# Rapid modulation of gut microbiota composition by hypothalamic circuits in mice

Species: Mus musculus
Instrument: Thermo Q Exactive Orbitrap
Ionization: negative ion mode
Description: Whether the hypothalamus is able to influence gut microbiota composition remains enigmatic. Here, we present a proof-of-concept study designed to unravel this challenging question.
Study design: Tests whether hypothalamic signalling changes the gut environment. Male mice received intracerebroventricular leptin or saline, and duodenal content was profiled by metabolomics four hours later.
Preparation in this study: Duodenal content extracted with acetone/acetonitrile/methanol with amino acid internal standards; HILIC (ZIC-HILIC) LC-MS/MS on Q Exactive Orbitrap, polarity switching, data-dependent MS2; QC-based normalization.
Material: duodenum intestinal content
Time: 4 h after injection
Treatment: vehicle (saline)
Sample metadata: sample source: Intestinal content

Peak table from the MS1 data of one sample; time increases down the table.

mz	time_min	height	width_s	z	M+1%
245.947	31.85	2.7e4	26	-	-
205.840	31.85	2.6e4	23	-	-
262.976	31.85	1.8e4	26	-	-
91.028	31.90	1.3e5	13	-	-
112.005	31.90	2.2e4	65	-	-
92.010	31.96	3.6e4	26	-	-
327.095	31.96	2.1e4	32	-	-
82.972	32.01	4.6e5	13	-	-
228.900	32.01	3.0e4	35	-	-
143.036	32.01	2.8e4	81	-	-
91.027	32.06	1.4e5	23	-	-
128.996	32.06	3.7e4	42	-	-
91.018	32.06	3.2e4	26	-	-
179.022	32.06	2.9e4	23	-	-
167.047	32.06	2.7e4	84	-	-
146.022	32.06	2.6e4	32	-	-
766.541	32.06	2.2e4	32	-	-
165.838	32.06	2.1e4	100	-	-
155.995	32.06	1.8e4	52	-	-
132.869	32.12	9.5e5	29	-	-
229.013	32.12	5.5e4	78	-	-
144.031	32.12	3.7e4	32	-	-
190.859	32.12	2.9e4	26	-	-
183.011	32.12	2.8e4	48	-	-
120.929	32.12	2.6e4	32	-	-
183.005	32.17	1.5e5	55	-	-
146.961	32.17	5.6e4	19	-	-
91.015	32.17	5.5e4	39	-	-
193.088	32.17	2.4e4	48	-	-
162.050	32.17	2.2e4	29	-	-
133.997	32.22	2.1e4	23	-	-
91.991	32.28	5.1e4	81	-	-
295.228	32.28	3.1e4	58	-	-
187.027	32.28	2.8e4	23	-	-
193.026	32.28	2.7e4	29	-	-
91.002	32.33	6.0e5	81	-	-
189.042	32.33	3.1e4	19	-	-
453.304	32.33	2.0e4	26	-	-
98.908	32.39	2.7e4	48	-	-
126.934	32.39	2.0e4	23	-	-
141.021	32.44	2.1e4	55	-	-
68.014	32.44	1.9e4	23	-	-
183.001	32.49	1.3e5	10	-	-
182.898	32.49	2.6e4	48	-	-
87.004	32.49	2.4e4	23	-	-
363.835	32.49	2.2e4	23	-	-
145.016	32.49	2.0e4	52	-	-
146.974	32.55	5.4e4	19	-	-
84.021	32.66	3.0e4	55	-	-
86.997	32.66	2.8e4	26	-	-
742.540	32.66	2.5e4	29	-	-
137.000	32.71	7.2e4	39	-	-
229.938	32.71	2.6e4	32	-	-
132.022	32.71	2.2e4	32	-	-
91.028	32.76	1.5e5	45	-	-
